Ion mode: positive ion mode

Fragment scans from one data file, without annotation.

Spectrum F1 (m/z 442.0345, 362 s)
m/z                   relative abundance
-------------------------------------------
63.9096               36
89.0388               84
117.0332              44
163.0385              48
177.0552              100
365.0112              84

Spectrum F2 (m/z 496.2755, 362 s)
m/z                   relative abundance
-------------------------------------------
75.5224               97
112.3447              92
153.1284              94
173.3110              100
393.9378              76

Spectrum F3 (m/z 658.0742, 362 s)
m/z                   relative abundance
-------------------------------------------
103.6125              100
107.0574              99
110.8922              89

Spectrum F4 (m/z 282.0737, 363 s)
m/z                   relative abundance
-------------------------------------------
53.6076               79
80.3382               85
93.4702               80
94.3426               100
108.5444              85
180.8469              80

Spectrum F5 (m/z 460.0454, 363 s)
m/z                   relative abundance
-------------------------------------------
110.1194              87
154.9672              100
338.1300              88
367.2337              86
457.7997              97

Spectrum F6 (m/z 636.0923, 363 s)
m/z                   relative abundance
-------------------------------------------
89.0386               37
117.0334              34
134.0364              15
135.0435              6
145.0291              7
149.0595              29
163.0388              28
177.0545              100
205.9658              11
206.9740              11
215.7897              5
218.9743              12
248.9855              21
253.3072              6
365.0115              29
380.0352              8
406.0145              51
409.0016              19
424.0221              7
434.3673              6

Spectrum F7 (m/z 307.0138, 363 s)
m/z                   relative abundance
-------------------------------------------
52.0400               20
133.8220              18
142.9058              18
206.9749              32
265.9881              39
283.9971              100

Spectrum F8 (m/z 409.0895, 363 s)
m/z                   relative abundance
-------------------------------------------
52.3741               93
75.8011               100

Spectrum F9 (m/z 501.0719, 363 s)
m/z                   relative abundance
-------------------------------------------
75.0840               16
89.0383               37
117.0336              29
149.0598              26
163.0395              35
177.0552              100
205.9664              23
217.8031              15
248.9840              18
355.1729              16
365.0121              26
384.9975              14
406.0162              58
409.0031              16

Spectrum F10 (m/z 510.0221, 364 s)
m/z                   relative abundance
-------------------------------------------
75.8184               97
77.0402               87
102.8599              100
278.0338              81

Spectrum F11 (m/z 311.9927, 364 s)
m/z                   relative abundance
-------------------------------------------
52.6043               87
66.4019               84
67.5906               84
71.8638               92
76.5774               90
82.5686               90
109.7495              85
138.3017              100
151.3428              82

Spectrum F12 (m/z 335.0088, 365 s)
m/z                   relative abundance
-------------------------------------------
131.9923              40
149.0599              58
177.0550              79
194.0033              50
206.9748              100
218.9723              46
227.0002              58
283.9985              54

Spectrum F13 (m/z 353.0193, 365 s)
m/z                   relative abundance
-------------------------------------------
135.9632              92
161.1105              67
177.0543              100
268.9766              72

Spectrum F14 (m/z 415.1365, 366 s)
m/z                   relative abundance
-------------------------------------------
59.1628               12
59.4692               13
68.1567               13
75.5497               12
86.1820               13
124.9864              14
167.5813              13
415.1368              100

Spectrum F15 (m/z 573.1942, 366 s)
m/z                   relative abundance
-------------------------------------------
106.8856              26
111.0517              21
120.9207              20
573.1988              100

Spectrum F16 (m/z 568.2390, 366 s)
m/z                   relative abundance
-------------------------------------------
60.2836               74
158.2805              68
174.7683              70
175.0749              100
205.0876              92
429.6229              68

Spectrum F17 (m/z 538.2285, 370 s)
m/z                   relative abundance
-------------------------------------------
72.1026               99
122.3349              91
144.3353              93
500.9160              100

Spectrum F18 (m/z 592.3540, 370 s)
m/z                   relative abundance
-------------------------------------------
73.0284               100
74.6890               20
79.2467               19
80.6311               23
88.8532               21
89.0602               40
470.2421              21

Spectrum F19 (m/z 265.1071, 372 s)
m/z                   relative abundance
-------------------------------------------
61.0770               69
78.1073               64
205.0857              100

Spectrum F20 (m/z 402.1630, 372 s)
m/z                   relative abundance
-------------------------------------------
119.6486              100

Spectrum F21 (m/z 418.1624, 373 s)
m/z                   relative abundance
-------------------------------------------
50.4766               77
69.8758               100
77.8932               82
115.3442              78
118.9593              75
127.7401              75
167.0702              88
391.5645              86

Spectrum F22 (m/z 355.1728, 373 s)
m/z                   relative abundance
-------------------------------------------
89.4242               9
111.6842              10
136.1473              10
355.1732              100

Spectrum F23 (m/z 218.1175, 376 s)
m/z                   relative abundance
-------------------------------------------
49.4605               30
54.8906               26
55.7507               25
79.1412               26
105.4985              28
108.4890              28
123.3696              30
128.4867              27
160.5030              30
179.0446              24
218.1181              100

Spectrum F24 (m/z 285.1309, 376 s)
m/z                   relative abundance
-------------------------------------------
55.0543               3
100.1122              4
105.0695              2
155.9878              2
210.8858              2
285.1312              100

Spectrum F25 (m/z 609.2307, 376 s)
m/z                   relative abundance
-------------------------------------------
64.4974               48
73.9959               46
74.3401               49
133.0883              42
148.5806              46
208.4198              53
355.1122              100

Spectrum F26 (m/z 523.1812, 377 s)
m/z                   relative abundance
-------------------------------------------
55.4784               55
64.8107               49
105.5369              51
114.2516              58
177.0549              100
379.6924              65

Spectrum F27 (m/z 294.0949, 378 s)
m/z                   relative abundance
-------------------------------------------
52.0378               36
98.4051               35
234.0741              100

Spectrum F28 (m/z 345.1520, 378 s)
m/z                   relative abundance
-------------------------------------------
64.0413               15
72.8956               13
130.9730              14
307.7083              16
329.6924              14
345.1512              100

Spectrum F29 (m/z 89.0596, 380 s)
m/z                   relative abundance
-------------------------------------------
45.0334               100
45.7809               19

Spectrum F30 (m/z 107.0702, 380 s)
m/z                   relative abundance
-------------------------------------------
41.0447               7
45.0335               100

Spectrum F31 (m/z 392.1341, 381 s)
m/z                   relative abundance
-------------------------------------------
97.0282               14
184.0756              100
226.0870              89
250.0853              22

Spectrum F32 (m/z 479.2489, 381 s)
m/z                   relative abundance
-------------------------------------------
55.2897               77
72.6725               91
79.9030               85
93.7785               100
118.3186              81

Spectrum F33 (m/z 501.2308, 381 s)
m/z                   relative abundance
-------------------------------------------
129.9014              10
276.1887              13
304.7012              11
368.0050              11
501.2300              100

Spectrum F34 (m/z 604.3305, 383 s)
m/z                   relative abundance
-------------------------------------------
108.3256              84
113.4904              100
152.5090              95
276.8684              86

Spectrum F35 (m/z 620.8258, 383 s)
m/z                   relative abundance
-------------------------------------------
234.9659              100

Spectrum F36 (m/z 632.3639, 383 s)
m/z                   relative abundance
-------------------------------------------
95.0854               38
105.0704              34
117.0705              31
141.0699              27
155.0865              30
170.0609              27
265.1964              53
283.2059              100
301.2148              47
445.2046              31
629.7442              31

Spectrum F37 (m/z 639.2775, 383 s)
m/z                   relative abundance
-------------------------------------------
93.0465               65
160.3602              64
250.0689              60
639.2685              100

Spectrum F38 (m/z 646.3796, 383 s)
m/z                   relative abundance
-------------------------------------------
205.8486              84
206.9598              100
460.1789              79
535.0861              88

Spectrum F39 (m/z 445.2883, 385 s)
m/z                   relative abundance
-------------------------------------------
143.0144              95
224.2096              83
391.4470              100
407.8913              81

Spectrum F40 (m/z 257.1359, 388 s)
m/z                   relative abundance
-------------------------------------------
58.5078               47
60.0021               46
99.2342               53
101.6403              51
156.6417              44
257.1363              100

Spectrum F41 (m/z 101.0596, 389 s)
m/z                   relative abundance
-------------------------------------------
43.0179               100
59.0605               82
79.0183               59
101.0594              52

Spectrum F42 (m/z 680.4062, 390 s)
m/z                   relative abundance
-------------------------------------------
73.0286               100
88.4226               30
128.9034              30
185.2701              30
601.6150              29

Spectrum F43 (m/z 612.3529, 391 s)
m/z                   relative abundance
-------------------------------------------
73.0285               8
87.0441               6
159.1039              6
612.3530              100

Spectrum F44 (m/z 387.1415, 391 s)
m/z                   relative abundance
-------------------------------------------
52.9811               64
58.9859               66
65.0728               63
84.9728               57
217.0108              100
344.0431              59

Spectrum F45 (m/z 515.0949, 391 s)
m/z                   relative abundance
-------------------------------------------
269.0421              100
310.0686              3

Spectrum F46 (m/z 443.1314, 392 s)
m/z                   relative abundance
-------------------------------------------
246.0500              86
443.1359              100

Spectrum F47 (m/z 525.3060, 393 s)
m/z                   relative abundance
-------------------------------------------
397.4458              97
450.2370              97
472.5782              100
521.1759              83

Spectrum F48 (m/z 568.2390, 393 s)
m/z                   relative abundance
-------------------------------------------
100.1808              84
218.7532              99
341.3123              100

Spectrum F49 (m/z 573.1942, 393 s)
m/z                   relative abundance
-------------------------------------------
66.6945               39
87.0785               41
393.0240              45
573.1935              100

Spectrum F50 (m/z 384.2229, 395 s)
m/z                   relative abundance
-------------------------------------------
87.0440               100

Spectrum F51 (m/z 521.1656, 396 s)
m/z                   relative abundance
-------------------------------------------
61.8949               100
88.8125               100
92.3756               77
92.6488               79
93.2658               79
245.3103              75
274.5600              87
